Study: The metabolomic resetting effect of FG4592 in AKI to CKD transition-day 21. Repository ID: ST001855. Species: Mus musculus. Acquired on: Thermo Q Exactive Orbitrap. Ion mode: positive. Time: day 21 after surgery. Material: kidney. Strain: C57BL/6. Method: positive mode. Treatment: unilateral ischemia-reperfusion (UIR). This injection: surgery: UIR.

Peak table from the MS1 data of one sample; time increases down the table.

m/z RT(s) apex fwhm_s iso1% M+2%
144.1 116 1.5e6 6 - -
242.6 116 1.4e6 9 - -
129.1 116 7.8e5 17 - -
161.1 116 6.1e5 7 - -
193.0 116 5.3e5 18 - -
140.1 116 5.0e5 13 - -
484.1 116 4.8e5 9 - -
341.0 116 4.7e5 11 - -
428.0 116 4.5e5 13 - -
180.1 116 4.0e5 15 - -
278.0 116 3.3e5 7 - -
215.1 116 2.5e5 6 - -
243.1 116 2.3e5 7 - -
308.1 116 2.0e5 9 - -
244.1 117 2.7e6 7 - -
278.1 117 1.6e6 4 10 -
175.1 117 1.0e6 4 - -
190.1 117 9.9e5 6 - -
194.1 117 5.1e5 6 - -
161.1 117 3.8e5 6 - -
215.1 117 3.4e5 14 - -
145.0 119 3.3e6 17 - -
174.1 119 2.5e6 6 21 -
192.0 119 2.2e6 6 - -
194.0 119 2.1e6 5 - -
148.1 119 1.7e6 7 9 -
160.1 119 1.7e6 9 - -
210.1 119 1.4e6 4 - -
190.1 119 1.4e6 4 - -
169.1 119 1.3e6 6 - -
112.0 119 1.2e6 6 - -
199.2 119 1.2e6 22 - -
188.1 119 1.1e6 6 - -
233.1 119 1.0e6 6 19 -
172.1 119 8.5e5 9 - -
147.1 119 3.6e5 19 - -
99.0 119 3.3e5 9 - -
187.1 119 2.9e5 21 - -
162.1 120 3.6e6 6 - -
178.1 120 3.3e6 4 10 10
137.0 120 2.8e6 11 - -
192.0 120 1.7e6 6 - -
141.1 120 6.4e5 8 - -
154.1 120 2.8e5 8 - -
167.1 120 2.2e5 17 - -
238.1 120 2.0e5 16 - -
189.1 122 1.5e6 7 - -
191.1 122 1.1e6 8 - -
163.1 122 1.1e6 8 - -
127.1 122 1.0e6 9 - -
224.1 122 9.3e5 7 - -
177.1 122 8.6e5 6 - -
431.0 122 4.9e5 7 - -
223.1 122 4.1e5 18 - -
415.0 122 3.5e5 5 - -
88.1 122 3.4e5 7 - -
116.1 123 2.5e6 7 9 -
189.1 123 2.4e6 7 - -
173.1 123 9.8e5 7 - -
185.1 123 9.2e5 5 - -
157.1 123 7.9e5 7 - -
352.2 123 6.7e5 4 - -
222.0 123 6.6e5 5 - -
148.1 123 6.5e5 34 - -
120.1 123 5.6e5 14 - -
84.1 123 4.3e5 21 - -
92.7 123 3.0e5 5 - -
101.1 123 2.9e5 25 - -
112.1 123 2.8e5 33 - -
209.1 123 2.7e5 8 - -
371.1 124 3.6e6 4 - -
156.1 124 3.5e6 5 - -
233.1 124 3.3e6 4 - -
282.1 124 3.2e6 7 - -
190.1 124 3.1e6 5 - -
102.1 124 2.6e6 17 - -
312.1 124 2.6e6 4 - -
364.1 124 2.5e6 4 - -
206.0 124 2.5e6 4 - -
212.1 124 2.3e6 5 - -
199.1 124 2.2e6 5 - -
124.1 124 2.1e6 7 17 -
245.1 124 2.0e6 5 - -
154.0 124 1.9e6 7 20 -
214.1 124 1.8e6 5 - -
234.1 124 1.8e6 5 - -
307.1 124 1.7e6 4 - -
154.0 124 1.7e6 5 - -
332.1 124 1.6e6 4 - -
168.1 124 1.6e6 5 - -
271.1 124 1.4e6 5 - -
187.1 124 1.4e6 7 - -
112.1 124 1.3e6 5 - -
283.1 124 1.3e6 10 - -
188.1 124 1.3e6 5 - -
287.1 124 1.2e6 5 26 -
219.1 124 1.2e6 7 - -
170.0 124 1.2e6 5 - -
119.0 124 1.2e6 5 - -
228.1 124 1.1e6 14 - -
